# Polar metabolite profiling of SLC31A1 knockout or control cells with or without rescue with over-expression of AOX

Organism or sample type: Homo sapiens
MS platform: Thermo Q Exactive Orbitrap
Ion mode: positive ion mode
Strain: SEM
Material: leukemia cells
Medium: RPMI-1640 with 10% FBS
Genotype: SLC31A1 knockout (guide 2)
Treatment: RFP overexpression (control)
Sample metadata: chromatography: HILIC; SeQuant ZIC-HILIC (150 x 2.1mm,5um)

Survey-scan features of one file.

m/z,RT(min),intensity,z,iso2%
802.623,1.81,1.4e5,-,-
508.376,1.81,1.4e5,-,-
211.169,1.81,1.2e5,-,-
776.602,1.81,1.1e5,-,-
129.102,1.81,9.7e4,-,-
181.122,1.81,8.2e4,-,-
272.222,1.81,8.2e4,-,-
510.354,1.81,8.0e4,-,-
91.054,1.81,7.6e4,-,-
162.038,1.81,7.4e4,-,-
227.164,1.81,6.6e4,-,-
841.640,1.83,1.4e5,-,-
337.102,1.83,1.3e5,-,-
510.391,1.83,1.3e5,-,-
755.567,1.83,1.1e5,1,-
446.992,1.83,8.8e4,-,-
482.360,1.83,8.7e4,-,-
722.593,1.83,8.0e4,-,-
824.646,1.85,2.1e5,-,-
306.125,1.85,1.2e5,-,-
776.637,1.85,7.7e4,-,-
87.846,1.85,6.0e4,-,-
352.131,1.88,1.5e5,-,-
476.305,1.88,1.4e5,-,-
520.332,1.88,1.2e5,-,-
161.046,1.88,1.1e5,-,-
200.165,1.88,9.3e4,-,-
810.673,1.88,8.1e4,-,-
812.668,1.88,7.9e4,-,-
90.091,1.88,5.4e4,-,-
252.189,1.90,1.1e5,-,-
452.321,1.90,5.4e4,-,-
87.734,1.93,2.0e5,-,-
786.518,1.93,6.7e4,-,-
290.269,1.93,6.6e4,-,-
973.730,1.93,5.4e4,-,-
432.279,1.95,2.0e5,-,-
487.099,1.95,1.1e5,-,-
193.159,1.95,1.1e5,-,-
785.645,1.95,8.2e4,-,-
281.195,1.95,7.6e4,-,-
136.112,1.95,6.8e4,-,-
254.211,1.95,6.1e4,-,-
517.330,1.95,5.8e4,-,-
357.087,1.98,2.0e5,-,-
760.519,1.98,7.6e4,-,-
237.170,2.00,2.1e5,-,-
473.082,2.00,1.6e5,-,-
356.013,2.00,1.6e5,-,-
378.986,2.00,1.1e5,-,-
241.170,2.00,8.5e4,-,-
208.170,2.00,8.1e4,-,-
328.109,2.00,7.5e4,-,-
155.107,2.00,6.8e4,-,-
310.110,2.00,6.3e4,-,-
186.149,2.00,5.6e4,-,-
389.256,2.00,5.4e4,-,-
300.289,2.00,4.6e4,-,-
159.157,2.00,3.7e4,-,-
250.063,2.03,1.9e5,-,-
703.545,2.03,7.9e4,-,-
373.060,2.03,7.4e4,-,-
270.170,2.03,5.7e4,-,-
228.232,2.03,4.2e4,-,-
157.133,2.03,3.7e4,-,-
163.133,2.05,1.5e5,-,-
216.196,2.05,1.0e5,-,-
240.143,2.05,7.6e4,-,-
223.117,2.05,4.2e4,-,-
388.253,2.08,3.0e5,-,-
309.126,2.08,2.5e5,-,-
198.185,2.08,1.9e5,-,-
180.175,2.08,1.3e5,-,-
468.973,2.08,8.2e4,-,-
181.159,2.08,5.8e4,-,-
380.035,2.08,5.7e4,-,-
297.134,2.08,5.2e4,-,-
266.173,2.08,5.1e4,-,-
160.060,2.08,4.7e4,-,-
130.050,2.08,3.9e4,-,-
348.063,2.10,1.7e5,-,-
302.243,2.10,1.1e5,-,-
517.121,2.10,8.7e4,-,-
787.659,2.10,8.5e4,-,-
163.148,2.10,6.5e4,-,-
841.568,2.10,5.8e4,-,-
236.047,2.13,1.4e5,-,-
180.102,2.13,1.4e5,-,-
274.274,2.13,9.3e4,-,-
242.175,2.13,5.8e4,-,-
313.175,2.13,5.3e4,-,-
238.044,2.13,4.7e4,-,-
193.143,2.15,2.3e5,-,-
327.200,2.15,9.1e4,-,-
800.644,2.15,7.5e4,-,-
343.294,2.15,7.1e4,-,-
450.320,2.15,6.8e4,-,-
161.165,2.15,6.5e4,-,-
451.062,2.18,9.4e4,-,-
223.154,2.18,7.7e4,-,-
